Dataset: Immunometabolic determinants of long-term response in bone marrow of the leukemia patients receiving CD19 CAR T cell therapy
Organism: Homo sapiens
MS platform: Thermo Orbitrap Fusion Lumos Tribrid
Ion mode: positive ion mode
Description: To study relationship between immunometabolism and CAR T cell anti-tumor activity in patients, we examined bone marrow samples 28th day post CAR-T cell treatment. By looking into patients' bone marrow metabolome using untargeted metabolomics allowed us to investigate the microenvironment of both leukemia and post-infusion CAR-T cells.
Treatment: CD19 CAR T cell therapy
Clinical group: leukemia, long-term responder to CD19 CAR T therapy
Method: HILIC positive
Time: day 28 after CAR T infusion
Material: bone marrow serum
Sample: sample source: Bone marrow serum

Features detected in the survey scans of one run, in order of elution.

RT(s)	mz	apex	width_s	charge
872	104.107	9.2e5	3	-
872	114.091	5.9e5	4	-
874	114.091	5.8e5	3	-
875	104.107	8.3e5	4	-
877	83.060	1.2e6	5	-
877	156.113	3.2e5	144	-
879	104.107	1.3e6	6	1
879	253.105	5.0e5	125	-
879	83.060	1.2e6	4	-
879	124.087	8.5e5	4	-
880	114.091	6.5e5	5	-
880	112.076	3.5e5	96	-
880	198.185	1.9e5	70	-
881	178.288	2.6e5	3	-
881	276.196	1.6e5	48	-
882	74.096	1.2e6	11	-
882	126.136	7.8e5	2	-
882	122.096	6.5e5	13	-
883	114.091	6.0e5	4	-
885	124.087	9.8e5	7	-
886	126.136	7.5e5	4	-
886	178.287	2.4e5	4	-
887	114.091	6.7e5	5	-
889	104.107	1.4e6	7	1
889	86.096	6.7e5	22	-
889	80.131	5.8e5	9	-
889	186.995	2.8e5	4	-
889	74.096	1.3e6	11	-
889	83.060	1.3e6	13	-
889	126.136	7.6e5	8	-
889	220.133	3.6e5	122	-
890	139.123	4.2e5	204	-
890	350.158	2.9e5	101	-
890	130.159	2.7e5	243	-
891	226.180	9.2e5	91	-
891	258.206	2.4e5	95	-
891	288.253	1.1e6	90	-
891	124.087	9.3e5	6	-
891	179.118	1.6e5	67	-
892	122.096	7.2e5	10	-
892	265.156	1.7e5	5	-
893	104.107	7.7e5	6	-
894	532.251	1.5e6	123	1
894	294.134	1.0e6	91	-
894	230.140	2.0e5	80	-
895	124.087	9.8e5	6	-
895	399.251	1.5e6	115	-
896	172.133	1.8e5	100	-
897	126.136	8.5e5	4	-
897	279.142	3.5e5	107	-
897	203.062	3.1e5	81	-
897	114.091	7.3e5	9	-
897	244.191	5.0e5	109	-
897	280.154	3.0e5	88	-
898	123.080	2.8e5	92	-
899	229.004	6.0e5	47	-
